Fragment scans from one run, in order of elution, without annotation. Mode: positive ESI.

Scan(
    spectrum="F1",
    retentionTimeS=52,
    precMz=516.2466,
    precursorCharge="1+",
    mz=[186.0897, 205.9673, 221.9423, 235.1792, 276.0713, 335.1404, 351.1726, 358.0119, 408.0299, 516.2488],
    intensity=[11, 6, 6, 6, 6, 20, 21, 6, 7, 100]
)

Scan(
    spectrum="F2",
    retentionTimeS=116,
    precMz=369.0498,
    mz=[52.0781, 57.0344, 57.9086, 109.0651, 119.0486, 275.8069, 287.1278, 293.7150, 296.3661, 330.1146, 369.0498],
    intensity=[5, 6, 7, 55, 7, 8, 12, 9, 8, 7, 100]
)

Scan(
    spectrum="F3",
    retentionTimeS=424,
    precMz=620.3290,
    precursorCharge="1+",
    mz=[70.0656, 97.9611, 140.1073, 157.1921, 168.1025, 223.1453, 364.2510, 408.2538],
    intensity=[100, 3, 39, 4, 42, 10, 4, 5]
)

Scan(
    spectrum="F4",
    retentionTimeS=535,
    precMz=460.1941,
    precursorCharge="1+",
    mz=[78.0280, 112.0508, 179.1648, 277.0078, 337.1173, 373.1356, 391.1472, 396.1532, 409.1589, 414.1640, 437.1811],
    intensity=[3, 4, 3, 9, 12, 14, 100, 7, 15, 32, 5]
)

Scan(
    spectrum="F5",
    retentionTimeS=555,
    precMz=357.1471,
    mz=[54.9562, 67.0597, 130.0508, 293.1440, 324.2866, 339.1665, 357.1480],
    intensity=[5, 6, 9, 6, 6, 20, 100]
)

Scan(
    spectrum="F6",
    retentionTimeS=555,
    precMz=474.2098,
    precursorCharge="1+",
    mz=[258.9961, 277.0069, 351.1281, 387.1527, 405.1631, 410.1679, 423.1732, 428.1790, 451.1978],
    intensity=[3, 5, 11, 18, 100, 10, 15, 29, 4]
)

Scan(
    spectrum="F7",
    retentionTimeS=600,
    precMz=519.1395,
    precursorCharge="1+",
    mz=[73.0472, 91.0576, 114.0736, 149.0453, 167.0559, 225.0437, 239.0958, 266.9999, 281.0516, 283.0313, 299.0626, 344.9776, 359.0293, 415.0380],
    intensity=[18, 60, 7, 29, 59, 10, 9, 7, 20, 16, 100, 15, 8, 9]
)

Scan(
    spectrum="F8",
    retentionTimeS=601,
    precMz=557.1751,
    mz=[73.0473, 91.0577, 223.0643, 224.0645, 225.0444, 225.0633, 226.0448, 227.0423, 287.0088, 301.0613, 356.0721, 357.0693, 358.0701, 374.1028],
    intensity=[15, 100, 23, 20, 22, 16, 19, 21, 15, 19, 25, 26, 48, 21]
)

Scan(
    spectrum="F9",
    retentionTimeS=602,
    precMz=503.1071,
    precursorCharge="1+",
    mz=[73.0471, 91.0576, 114.0742, 149.0454, 167.0560, 190.0724, 239.0954, 267.0017, 281.0515, 283.0312, 299.0627, 344.9780, 359.0310, 415.0384],
    intensity=[9, 50, 6, 21, 55, 3, 9, 5, 14, 17, 100, 14, 7, 7]
)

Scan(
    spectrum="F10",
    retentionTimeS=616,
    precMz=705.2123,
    mz=[73.0472, 91.0577, 114.0737, 167.0564, 223.0647, 225.0447, 285.0121, 300.0648, 301.0606, 355.0736, 356.0714, 357.0689, 358.0709, 361.0287],
    intensity=[21, 100, 17, 20, 16, 15, 14, 13, 18, 15, 26, 20, 16, 13]
)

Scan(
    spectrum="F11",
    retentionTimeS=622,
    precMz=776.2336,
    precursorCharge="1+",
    mz=[73.0472, 91.0576, 114.0736, 167.0559, 223.0643, 225.0437, 268.9791, 285.0104, 299.0626, 355.0710, 359.0297, 371.1024, 373.0816, 429.0901],
    intensity=[22, 100, 20, 29, 20, 30, 12, 27, 52, 56, 28, 27, 12, 13]
)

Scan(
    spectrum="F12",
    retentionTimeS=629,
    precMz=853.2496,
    mz=[73.0472, 91.0576, 92.0573, 114.0737, 167.0556, 225.0429, 285.0086, 286.0104, 299.0623, 300.0628, 301.0602, 355.0708, 356.0713, 357.0679],
    intensity=[19, 100, 8, 15, 16, 13, 12, 8, 15, 13, 9, 15, 15, 18]
)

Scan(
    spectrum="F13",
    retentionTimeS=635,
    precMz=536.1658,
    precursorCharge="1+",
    mz=[73.0472, 91.0576, 114.0737, 149.0454, 167.0559, 223.0648, 225.0431, 239.0957, 281.0514, 283.0313, 299.0626, 344.9779, 359.0293, 415.0376],
    intensity=[8, 40, 5, 14, 49, 4, 8, 9, 14, 12, 100, 10, 6, 11]
)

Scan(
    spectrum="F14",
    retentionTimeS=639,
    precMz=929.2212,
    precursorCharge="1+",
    mz=[73.0475, 91.0576, 93.0550, 114.0742, 149.0462, 167.0563, 225.0440, 286.0130, 287.0081, 299.0630, 301.0611, 356.0715, 357.0687, 360.0321],
    intensity=[28, 100, 21, 19, 9, 14, 18, 10, 15, 12, 13, 10, 18, 8]
)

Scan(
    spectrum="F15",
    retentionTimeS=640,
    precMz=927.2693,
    mz=[73.0473, 91.0576, 114.0738, 167.0559, 225.0447, 285.0091, 286.0097, 299.0616, 300.0639, 355.0721, 356.0724, 357.0700, 359.0298, 360.0302],
    intensity=[26, 100, 16, 14, 14, 12, 12, 19, 11, 19, 17, 15, 11, 10]
)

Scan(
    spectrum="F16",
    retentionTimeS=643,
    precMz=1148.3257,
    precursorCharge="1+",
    mz=[73.0472, 91.0576, 114.0741, 167.0554, 225.0446, 285.0097, 299.0634, 300.0643, 303.0237, 355.0710, 356.0731, 357.0714, 359.0291, 371.1042],
    intensity=[14, 100, 13, 22, 12, 16, 18, 9, 8, 27, 11, 10, 18, 9]
)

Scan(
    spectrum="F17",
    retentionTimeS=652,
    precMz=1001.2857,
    mz=[73.0472, 91.0576, 114.0737, 149.0451, 167.0561, 225.0437, 285.0090, 299.0621, 300.0628, 355.0709, 356.0717, 357.0688, 359.0287, 360.0300],
    intensity=[17, 100, 18, 9, 19, 11, 16, 17, 15, 19, 16, 13, 11, 10]
)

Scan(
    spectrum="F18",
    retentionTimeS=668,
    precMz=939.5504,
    mz=[73.0473, 91.0576, 114.0738, 167.0561, 225.0439, 237.0801, 238.0806, 285.0108, 299.0627, 355.0713, 356.0714, 359.0300, 360.0305, 429.0905],
    intensity=[15, 100, 16, 27, 18, 55, 13, 15, 27, 31, 22, 22, 13, 13]
)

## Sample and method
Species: Cyanobacteria
Mass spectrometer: Q Exactive
Preparation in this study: Crude extract and SPE fractions of cyanobacterium; C18 Kinetex 100 x 2.1 mm 1.6 um column; Q Exactive positive mode data-dependent MS2 with varying top-N; 5 uL injection.
Method: Q Exactive positive, data-dependent top 4
Study: Cyanobacteria 2286 metabolomics on Q Exactive
Repository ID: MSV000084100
